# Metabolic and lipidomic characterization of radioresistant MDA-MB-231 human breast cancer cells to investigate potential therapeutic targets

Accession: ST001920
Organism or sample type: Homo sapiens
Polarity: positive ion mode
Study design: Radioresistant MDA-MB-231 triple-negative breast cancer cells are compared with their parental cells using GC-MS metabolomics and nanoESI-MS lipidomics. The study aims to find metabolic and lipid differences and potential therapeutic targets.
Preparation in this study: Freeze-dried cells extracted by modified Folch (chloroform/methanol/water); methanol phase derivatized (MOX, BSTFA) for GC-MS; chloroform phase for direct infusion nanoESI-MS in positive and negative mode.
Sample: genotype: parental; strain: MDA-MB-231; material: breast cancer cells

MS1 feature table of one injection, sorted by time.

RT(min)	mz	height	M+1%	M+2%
1.16	612.8	2.1e4	-	-
1.16	1042.3	2.0e4	-	-
1.16	812.8	1.9e4	-	-
1.16	775.2	1.7e4	-	-
1.16	944.1	1.7e4	-	-
1.16	810.6	3.0e4	-	-
1.16	720.9	2.4e4	-	-
1.16	703.4	2.2e4	-	-
1.16	1056.2	1.9e4	58	-
1.17	734.6	3.4e4	-	-
1.17	594.3	2.6e4	-	-
1.17	796.4	2.4e4	-	-
1.17	1169.3	2.1e4	-	-
1.17	598.1	2.1e4	-	-
1.17	945.1	1.7e4	-	-
1.17	1083.1	1.7e4	-	-
1.17	733.9	2.6e4	-	-
1.17	1008.6	2.1e4	-	-
1.17	670.3	1.8e4	-	-
1.17	776.7	1.8e4	64	-
1.17	757.8	2.3e4	-	-
1.17	704.0	1.8e4	-	-
1.17	746.6	3.4e4	60	-
1.17	804.9	2.9e4	-	-
1.17	1036.6	2.4e4	-	-
1.17	774.3	2.0e4	-	-
1.17	814.4	1.9e4	-	-
1.17	599.0	1.9e4	-	-
1.17	617.1	1.7e4	-	-
1.17	792.7	1.7e4	-	-
1.17	817.2	3.2e4	-	-
1.17	1034.9	3.0e4	-	-
1.17	797.5	2.9e4	-	-
1.17	608.7	2.6e4	-	-
1.17	718.7	2.2e4	-	-
1.17	735.6	2.1e4	-	-
1.17	769.5	1.8e4	-	-
1.17	580.1	1.8e4	-	-
1.17	686.9	1.8e4	-	-
1.18	789.7	3.0e4	-	-
1.18	797.1	2.2e4	-	-
1.18	562.5	1.8e4	-	-
1.18	1007.1	1.6e4	-	-
1.18	783.6	2.5e4	-	-
1.18	1070.4	2.0e4	-	-
1.18	775.8	1.9e4	-	-
1.18	827.4	1.6e4	-	-
1.18	832.1	2.0e4	-	-
1.18	595.1	3.2e4	-	-
1.18	596.6	1.8e4	-	-
1.18	813.6	1.7e4	-	-
1.18	1041.6	1.7e4	-	-
1.18	586.3	1.6e4	-	-
1.18	1057.9	2.1e4	-	-
1.18	833.3	2.1e4	-	-
1.19	814.7	2.5e4	-	-
1.19	626.9	2.4e4	-	-
1.19	816.1	2.3e4	-	-
1.19	718.5	2.3e4	-	-
1.19	595.7	2.2e4	-	-
1.19	577.9	2.1e4	-	-
1.19	780.5	2.0e4	-	-
1.19	826.1	1.7e4	-	-
1.19	746.5	3.2e4	-	-
1.19	762.6	2.6e4	-	-
1.19	687.3	2.4e4	65	-
1.19	504.5	2.0e4	-	-
1.19	668.1	1.7e4	-	-
1.19	1043.6	1.6e4	-	-
1.19	576.5	2.8e4	-	-
1.19	774.5	2.7e4	-	-
1.19	703.6	2.4e4	60	-
1.19	721.5	2.2e4	-	-
1.19	590.9	2.0e4	-	-
1.19	598.7	1.7e4	-	-
1.19	984.4	1.6e4	-	-
1.19	768.5	2.7e4	-	-
1.19	720.7	2.6e4	-	-
1.19	798.6	2.5e4	-	-
1.19	533.2	1.9e4	-	-
1.20	585.2	3.2e4	-	-
1.20	735.5	2.0e4	-	-
1.20	809.9	1.7e4	-	-
1.20	1072.0	1.6e4	-	-
1.20	612.1	2.5e4	-	-
1.20	704.5	2.2e4	-	-
1.20	1169.2	2.1e4	107	-
1.20	811.4	2.0e4	-	-
1.20	808.6	3.0e4	-	-
1.20	593.0	2.8e4	-	-
1.20	815.7	2.4e4	-	-
1.20	747.2	1.6e4	-	-
1.20	532.2	3.4e4	-	-
1.20	782.6	3.4e4	-	-
1.20	610.8	3.3e4	-	-
1.20	822.7	2.0e4	-	-
1.20	684.1	1.9e4	-	-
1.20	1034.6	1.9e4	-	-
1.20	835.1	1.8e4	-	-
1.20	606.8	1.8e4	-	-
1.20	810.0	1.6e4	-	-
1.20	608.4	2.3e4	-	-
1.21	834.5	1.9e4	-	-
1.21	625.8	1.8e4	-	-
1.21	791.0	1.8e4	-	-
1.21	944.2	1.7e4	-	-
1.21	817.5	2.4e4	-	-
1.21	986.5	2.2e4	-	-
1.21	677.4	1.8e4	54	-
1.21	706.3	1.8e4	-	-
1.21	565.2	1.8e4	-	-
1.21	633.1	1.7e4	-	-
1.21	562.6	1.6e4	-	-
1.21	774.8	2.6e4	-	-
1.21	508.7	2.6e4	-	-
1.21	564.1	2.5e4	-	-
1.21	794.5	2.2e4	-	-
1.21	685.1	2.0e4	-	-
1.21	1037.7	1.9e4	-	-
1.21	719.9	1.8e4	-	-
1.21	1037.9	1.7e4	-	-
1.21	597.3	1.6e4	-	-
1.21	763.3	1.7e4	-	-
1.21	523.2	1.7e4	-	-
1.21	1087.3	1.6e4	79	-
1.21	610.1	2.7e4	-	-
1.21	985.6	2.3e4	-	-
1.21	747.7	2.1e4	-	-
1.21	1039.4	1.7e4	-	-
1.21	730.6	1.6e4	-	-
1.22	578.5	3.4e4	61	-
1.22	609.0	2.8e4	-	-
1.22	832.8	2.6e4	-	-
1.22	896.5	2.3e4	-	-
1.22	703.4	2.0e4	-	-
1.22	790.1	2.0e4	-	-
1.22	772.6	1.9e4	-	-
1.22	766.5	1.9e4	64	-
1.22	679.9	1.9e4	-	-
1.22	640.9	1.8e4	-	-
1.22	744.5	2.4e4	50	-
1.22	834.1	2.3e4	71	-
1.22	834.6	2.2e4	74	-
1.22	639.1	1.7e4	-	-
1.22	1041.0	1.6e4	-	-
1.22	746.0	1.6e4	-	-
1.22	823.0	2.1e4	-	-
1.22	783.7	2.0e4	-	-
1.22	794.5	2.0e4	-	-
1.22	627.2	1.7e4	-	-
1.22	1071.7	1.7e4	-	-
1.22	624.6	1.7e4	-	-
1.22	945.9	1.6e4	-	-
1.22	718.5	2.5e4	-	-
1.22	784.1	2.2e4	-	-
1.22	586.1	2.1e4	-	-
1.22	799.8	2.1e4	-	-
1.22	823.0	1.9e4	-	-
1.22	616.5	1.7e4	-	-
1.22	842.4	1.7e4	-	-
1.22	750.4	1.6e4	-	-
1.22	985.1	2.1e4	-	-
1.22	813.3	2.1e4	-	-
1.22	797.5	2.0e4	-	-
1.23	1014.0	2.8e4	53	-
1.23	593.8	2.7e4	-	-
1.23	580.0	2.5e4	61	-
1.23	960.2	2.2e4	44	-
1.23	1169.4	2.1e4	-	-
1.23	685.1	2.1e4	-	-
1.23	944.0	2.0e4	90	-
1.23	823.8	1.9e4	-	-
1.23	1040.0	1.8e4	-	-
1.23	564.9	1.7e4	-	-
1.23	770.7	1.6e4	-	-
1.23	578.9	3.3e4	-	-
1.23	762.6	3.2e4	-	-
1.23	789.9	2.9e4	-	-
1.23	824.9	2.1e4	-	-
1.23	816.6	3.2e4	-	-
1.23	811.6	2.4e4	81	-
1.23	537.1	2.3e4	-	-
1.23	1008.8	2.3e4	-	-
1.23	792.4	2.1e4	-	-
1.23	562.6	2.0e4	-	-
1.23	704.8	1.8e4	-	-
1.23	830.4	1.6e4	-	-
1.23	985.4	2.6e4	-	-
1.23	611.4	2.6e4	-	-
1.23	762.2	2.4e4	-	-
1.23	687.9	2.1e4	-	-
1.23	828.7	1.9e4	-	-
1.23	822.5	1.8e4	-	-
1.23	1056.7	1.7e4	86	-
1.23	687.1	1.7e4	-	-
1.23	607.4	1.6e4	-	-
1.23	1036.4	2.9e4	-	-
1.23	631.0	1.6e4	63	-
1.24	817.5	2.7e4	-	-
1.24	1036.2	2.3e4	-	-
1.24	625.1	2.2e4	59	-
1.24	1008.5	2.2e4	-	-
1.24	707.5	1.7e4	-	-
1.24	535.2	1.7e4	-	-
1.24	746.5	3.5e4	-	-
1.24	623.6	2.1e4	-	-
1.24	777.4	2.0e4	-	-
1.24	592.1	1.8e4	-	-
1.24	804.5	3.1e4	-	-
1.24	1014.3	2.5e4	-	-
1.24	592.4	2.2e4	-	-
1.24	809.0	1.9e4	80	-
1.24	826.4	1.8e4	-	-
1.24	721.2	1.8e4	-	-
1.24	598.7	1.7e4	-	-
1.24	1031.8	1.7e4	-	-
1.24	1033.8	2.8e4	-	-
1.24	594.0	2.5e4	-	-
1.24	1069.7	1.9e4	-	-
1.24	1027.5	1.9e4	-	-
1.24	1027.1	1.9e4	-	-
1.24	754.5	1.7e4	-	-
1.25	811.6	2.7e4	-	-
1.25	1168.4	2.2e4	-	-
1.25	943.9	2.2e4	-	-
1.25	677.2	1.6e4	-	-
1.25	718.5	2.7e4	-	-
1.25	895.0	2.5e4	-	-
1.25	615.0	2.0e4	-	-
1.25	596.4	1.8e4	-	-
1.25	676.1	1.7e4	-	-
1.25	1042.2	1.7e4	-	-
1.25	828.4	1.6e4	-	-
1.25	815.1	2.2e4	-	-
1.25	611.1	3.2e4	-	-
1.25	1034.5	2.2e4	-	-
1.25	768.8	1.7e4	-	-
1.25	641.4	1.7e4	-	-
1.25	749.4	1.6e4	-	-
1.25	895.2	3.0e4	-	-
1.25	1009.6	2.7e4	-	-
1.25	735.6	2.2e4	-	-
1.25	809.4	2.1e4	-	-
1.25	1043.6	2.0e4	-	-
1.25	706.8	1.6e4	-	-
1.26	579.0	3.4e4	-	-
1.26	768.5	3.0e4	46	-
1.26	576.5	2.6e4	-	-
1.26	719.4	2.0e4	-	-
1.26	799.5	2.0e4	-	-
1.26	590.9	1.7e4	-	-
1.26	1073.3	1.7e4	-	-
1.26	1039.5	1.6e4	-	-
1.26	823.6	1.6e4	-	-
1.26	593.0	2.6e4	-	-
1.26	834.2	2.5e4	79	-
1.26	576.0	2.3e4	-	-
1.26	776.2	1.9e4	-	-
1.26	776.2	1.9e4	-	-
1.26	537.2	1.9e4	-	-
1.26	744.4	1.8e4	-	-
1.26	759.4	3.1e4	-	-
1.26	1008.9	2.5e4	-	-
1.26	1170.3	2.1e4	-	-
1.26	684.2	2.0e4	-	-
1.26	828.4	1.6e4	-	-
1.26	895.7	3.2e4	-	-
1.26	818.1	3.1e4	-	-
1.26	706.6	2.7e4	-	-
1.26	985.4	2.2e4	-	-
1.27	610.4	3.1e4	-	-
1.27	747.5	2.1e4	-	-
1.27	836.7	2.0e4	-	-
1.27	783.3	1.9e4	-	-
1.27	676.9	1.9e4	-	-
1.27	561.1	1.7e4	-	-
1.27	813.8	1.6e4	-	-
1.27	577.8	2.3e4	-	-
1.27	1168.5	2.1e4	-	-
1.27	607.1	1.6e4	-	-
1.27	782.2	1.6e4	-	-
1.27	985.3	2.5e4	70	-
1.27	703.5	2.3e4	-	-
1.27	763.3	1.8e4	-	-
1.27	671.2	1.8e4	-	-
1.27	984.8	2.5e4	-	-
1.27	832.2	2.4e4	-	-
1.27	814.5	2.3e4	-	-
1.27	1040.8	1.9e4	-	-
1.27	564.2	1.9e4	-	-
1.27	1039.3	1.9e4	-	-
1.27	849.8	1.7e4	62	-
1.27	1130.2	1.7e4	-	-
1.27	590.9	1.7e4	-	-
1.28	799.8	2.6e4	-	-
1.28	576.0	2.3e4	-	-
1.28	944.1	2.1e4	-	-
1.28	768.7	2.1e4	78	-
1.28	775.0	1.8e4	-	-
1.28	1060.2	1.7e4	-	-
1.28	730.6	1.7e4	68	-
1.28	758.2	3.3e4	-	-
1.28	895.4	2.7e4	-	-
1.28	799.4	2.5e4	-	-
1.28	1035.2	2.2e4	-	-
1.28	791.3	2.2e4	-	-
1.28	773.5	1.7e4	-	-
1.28	580.9	1.6e4	-	-
1.28	748.5	2.3e4	-	-
1.28	684.1	2.2e4	-	-
1.28	812.7	2.2e4	-	-
1.28	806.5	2.1e4	-	-
1.28	504.7	1.6e4	-	-
1.28	720.6	3.5e4	-	-
1.28	782.6	3.3e4	-	-
1.28	785.0	3.2e4	-	-
1.28	564.2	2.8e4	-	-
1.28	1037.6	2.4e4	-	-
1.28	1169.4	1.9e4	-	-
1.28	612.3	1.8e4	-	-
1.28	835.9	1.7e4	78	-
1.28	632.9	1.6e4	-	-
1.28	615.3	1.6e4	-	-
1.28	596.8	1.6e4	-	-
1.28	821.2	2.7e4	62	-
1.28	824.7	2.0e4	-	-
1.28	794.5	2.0e4	-	-
1.28	607.7	1.9e4	-	-
1.28	790.8	1.8e4	-	-
1.28	770.4	1.6e4	-	-
1.28	827.6	1.6e4	-	-
1.29	718.4	3.1e4	-	-
1.29	792.4	2.1e4	-	-
1.29	943.8	1.6e4	-	-
1.29	690.3	1.6e4	-	-
1.29	585.2	2.6e4	-	-
1.29	735.5	2.4e4	-	-
1.29	721.6	3.0e4	-	-
1.29	564.0	2.2e4	-	-
1.29	626.9	2.2e4	-	-
1.29	1168.4	2.0e4	-	-
1.29	612.8	1.8e4	-	-
1.29	828.4	1.7e4	-	-
1.29	593.4	1.7e4	-	-
1.29	523.0	1.7e4	-	-
1.29	562.8	2.8e4	-	-
1.29	1055.1	1.8e4	-	-
1.29	823.4	1.7e4	-	-
1.29	703.1	1.7e4	-	-
1.29	796.2	2.3e4	-	-
1.29	1041.1	1.8e4	102	-
1.29	614.9	1.7e4	-	-
1.29	906.3	1.7e4	-	-
1.29	623.2	1.6e4	-	-
1.30	816.8	2.8e4	-	-
1.30	1042.9	2.6e4	-	-
1.30	1008.9	2.6e4	-	-
1.30	611.4	2.5e4	-	-
1.30	593.1	2.2e4	-	-
1.30	757.7	1.8e4	-	-
1.30	808.1	1.8e4	-	-
1.30	816.3	2.3e4	-	-
1.30	832.4	2.1e4	-	-
1.30	813.4	1.8e4	-	-
1.30	776.5	1.8e4	-	-
1.30	907.1	1.7e4	56	-
1.30	1038.6	1.6e4	-	-
1.30	608.9	2.6e4	-	-
1.30	805.6	2.5e4	-	-
1.30	810.5	2.4e4	-	-
1.30	747.5	2.2e4	-	-
1.30	754.6	2.1e4	-	-
1.30	797.8	2.0e4	-	-
1.30	676.2	1.9e4	-	-
1.30	775.4	1.9e4	-	-
1.30	688.5	1.7e4	-	-
1.30	752.4	1.7e4	-	-
1.30	1041.5	1.8e4	-	-
1.30	624.3	1.7e4	-	-
1.30	1072.8	1.6e4	-	-
1.30	798.8	2.8e4	-	-
1.30	783.6	2.6e4	-	-
1.30	799.1	2.2e4	-	-
1.30	744.5	2.0e4	62	-
1.30	1110.7	1.7e4	-	-
1.30	1019.0	1.7e4	-	-
1.30	897.0	1.7e4	-	-
1.30	1064.9	1.6e4	-	-
1.31	789.5	3.4e4	-	-
1.31	774.5	2.5e4	-	-
1.31	1156.5	1.6e4	-	-
1.31	624.9	1.8e4	-	-
1.31	578.1	3.0e4	-	-
1.31	1035.8	2.5e4	-	-
1.31	480.6	1.8e4	-	-
1.31	522.7	1.7e4	-	-
1.31	984.7	1.7e4	-	-
1.31	814.1	1.6e4	-	-
1.31	785.0	3.2e4	-	-
1.31	706.6	2.5e4	-	-
